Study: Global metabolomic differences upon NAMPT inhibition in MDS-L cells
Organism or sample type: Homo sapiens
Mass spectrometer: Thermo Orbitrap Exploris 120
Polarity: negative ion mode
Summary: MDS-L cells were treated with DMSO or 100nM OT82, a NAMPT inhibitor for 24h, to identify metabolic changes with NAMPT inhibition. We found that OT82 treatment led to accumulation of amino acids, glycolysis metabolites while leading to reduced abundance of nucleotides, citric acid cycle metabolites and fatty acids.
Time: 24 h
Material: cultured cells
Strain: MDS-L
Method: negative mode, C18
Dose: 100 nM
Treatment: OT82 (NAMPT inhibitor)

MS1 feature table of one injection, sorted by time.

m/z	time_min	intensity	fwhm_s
433.336	2.78	4.1e4	5
171.030	2.78	3.7e4	6
369.301	2.78	3.3e4	2
329.161	2.78	3.1e4	6
87.009	2.78	2.8e5	7
82.954	2.78	2.5e5	1
95.952	2.78	5.2e4	20
185.045	2.78	4.9e4	1
117.019	2.78	4.5e4	11
145.027	2.78	4.1e4	6
513.355	2.78	3.8e4	4
227.129	2.78	3.5e4	5
213.113	2.78	3.4e4	9
116.948	2.78	3.2e4	2
233.103	2.78	3.2e4	5
99.926	2.78	3.0e5	10
71.014	2.78	4.2e4	3
369.267	2.78	3.5e4	2
116.963	2.78	2.8e4	2
521.397	2.79	4.2e4	3
411.348	2.79	5.5e4	3
201.113	2.79	5.4e4	21
247.082	2.79	3.9e4	4
539.326	2.79	3.5e4	2
293.080	2.79	3.1e4	2
279.233	2.80	3.4e5	2
82.954	2.80	3.0e5	8
850.490	2.80	5.5e4	1
223.020	2.80	5.4e4	6
249.078	2.80	5.0e4	7
313.079	2.80	4.6e4	2
538.387	2.80	3.1e4	2
239.060	2.80	1.3e5	2
609.529	2.80	9.4e4	1
171.832	2.80	5.6e4	5
223.028	2.80	4.6e4	3
185.045	2.80	3.8e4	1
571.111	2.80	3.4e4	2
395.293	2.80	3.4e4	1
160.911	2.80	3.0e4	5
272.971	2.80	3.0e4	1
137.024	2.81	4.3e4	11
355.264	2.81	8.2e4	2
207.012	2.81	5.4e4	8
289.129	2.81	4.4e4	5
221.067	2.82	4.8e4	7
337.205	2.82	1.4e5	8
321.211	2.82	5.5e4	3
155.071	2.82	4.2e4	3
113.061	2.82	3.8e4	7
258.864	2.82	3.6e4	3
571.513	2.83	3.5e5	2
323.220	2.83	8.3e4	2
653.459	2.83	5.0e4	5
415.306	2.83	4.9e4	2
391.289	2.83	4.9e4	5
861.550	2.83	1.3e5	11
677.449	2.83	5.1e4	9
715.609	2.83	4.7e4	2
513.355	2.83	4.0e4	8
580.360	2.83	3.6e4	6
320.190	2.83	3.5e4	7
315.181	2.83	3.4e4	5
303.145	2.83	3.1e4	4
850.490	2.84	5.6e4	2
116.963	2.84	4.6e4	7
287.150	2.84	3.6e4	6
113.024	2.84	3.4e4	4
229.145	2.84	3.2e4	3
172.958	2.84	3.0e4	2
309.205	2.84	2.9e4	3
211.061	2.84	2.8e4	1
130.957	2.84	4.3e4	4
687.578	2.84	4.1e4	9
450.297	2.84	3.9e4	13
392.284	2.84	3.5e4	4
227.074	2.84	3.3e4	4
220.968	2.84	2.8e4	5
331.140	2.85	6.4e4	4
678.552	2.85	3.9e4	5
222.125	2.85	3.4e4	4
122.024	2.85	3.2e4	4
451.325	2.85	3.1e4	2
269.103	2.85	3.1e4	2
207.106	2.85	4.2e4	8
317.161	2.85	3.5e4	8
365.247	2.86	1.3e5	2
500.278	2.86	1.1e5	6
118.016	2.86	1.1e5	8
184.916	2.86	4.4e4	5
876.506	2.86	3.9e4	17
329.124	2.86	3.9e4	7
299.114	2.86	3.4e4	8
84.009	2.86	3.3e4	3
189.077	2.86	3.1e4	9
466.310	2.86	3.1e4	3
299.259	2.86	1.1e5	4
162.866	2.86	4.4e4	1
145.039	2.86	3.5e4	9
596.348	2.87	6.6e4	6
433.334	2.87	5.1e4	4
69.009	2.87	5.0e4	6
171.030	2.87	3.3e4	2
68.002	2.87	3.2e4	6
96.009	2.87	3.1e4	7
595.370	2.87	3.1e4	5
612.331	2.87	3.0e4	4
425.258	2.87	2.9e4	4
181.018	2.87	2.8e4	3
819.595	2.87	5.9e4	6
129.976	2.87	5.5e4	14
99.045	2.87	4.5e4	12
179.056	2.87	3.5e4	6
241.996	2.87	3.4e4	5
715.610	2.87	3.4e4	2
442.266	2.87	3.4e4	2
323.169	2.87	3.2e4	2
446.170	2.87	2.9e4	2
804.576	2.87	5.2e4	9
116.893	2.87	5.0e4	15
71.014	2.87	4.3e4	2
243.160	2.87	4.2e4	7
269.212	2.87	4.0e4	11
211.061	2.87	3.8e4	5
671.298	2.87	3.4e4	14
450.271	2.87	2.8e4	3
572.516	2.88	1.8e5	2
305.249	2.88	1.6e5	2
535.402	2.88	1.2e5	3
323.220	2.88	1.1e5	2
579.357	2.88	1.0e5	5
339.327	2.88	7.9e4	6
862.553	2.88	6.7e4	14
778.560	2.88	6.4e4	2
279.164	2.88	5.1e4	17
137.987	2.88	5.0e4	6
760.512	2.88	4.8e4	3
116.912	2.88	4.1e4	9
337.236	2.88	3.7e4	2
387.293	2.88	3.6e4	4
394.299	2.88	3.6e4	4
421.148	2.88	3.3e4	6
527.253	2.88	3.3e4	4
283.119	2.88	3.0e4	5
521.387	2.88	3.0e4	2
87.009	2.88	2.8e5	10
143.991	2.88	1.4e5	51
113.989	2.88	6.4e4	18
539.326	2.88	6.0e4	5
181.014	2.88	3.7e4	3
288.778	2.88	3.7e4	1
83.050	2.88	3.6e4	2
116.950	2.88	3.6e4	11
134.047	2.88	3.6e4	2
145.027	2.88	3.5e4	6
563.248	2.88	3.5e4	3
201.040	2.88	3.0e4	2
835.534	2.89	1.6e5	13
248.582	2.89	8.0e4	8
118.918	2.89	4.5e4	3
128.942	2.89	4.3e4	12
128.933	2.89	3.8e4	11
160.911	2.89	3.5e4	3
359.135	2.89	3.0e4	2
211.098	2.89	2.9e4	2
163.040	2.89	6.4e4	4
85.004	2.89	5.2e4	16
501.398	2.89	5.0e4	21
395.293	2.89	4.2e4	3
122.024	2.89	3.5e4	2
479.356	2.90	4.2e4	6
75.009	2.90	4.0e4	14
272.971	2.90	3.8e4	8
765.527	2.90	3.5e4	4
617.482	2.90	5.2e4	9
94.925	2.90	5.2e4	3
275.114	2.90	3.6e4	2
116.952	2.90	3.2e4	2
597.529	2.90	3.0e4	3
315.145	2.91	4.1e4	4
327.254	2.91	3.9e4	2
211.988	2.91	3.2e4	2
285.098	2.91	3.1e4	3
115.950	2.91	3.0e4	9
112.923	2.91	2.9e4	3
837.544	2.91	4.7e4	5
580.360	2.91	3.7e4	5
687.578	2.91	3.6e4	2
146.962	2.91	3.3e4	2
71.014	2.92	4.5e4	10
73.030	2.92	4.2e4	8
354.204	2.92	4.2e4	2
289.093	2.92	3.5e4	6
116.905	2.92	3.4e4	10
451.325	2.92	3.2e4	4
257.067	2.92	3.0e4	2
381.337	2.92	6.3e4	4
212.979	2.92	4.8e4	15
68.002	2.92	4.7e4	2
329.161	2.92	4.1e4	4
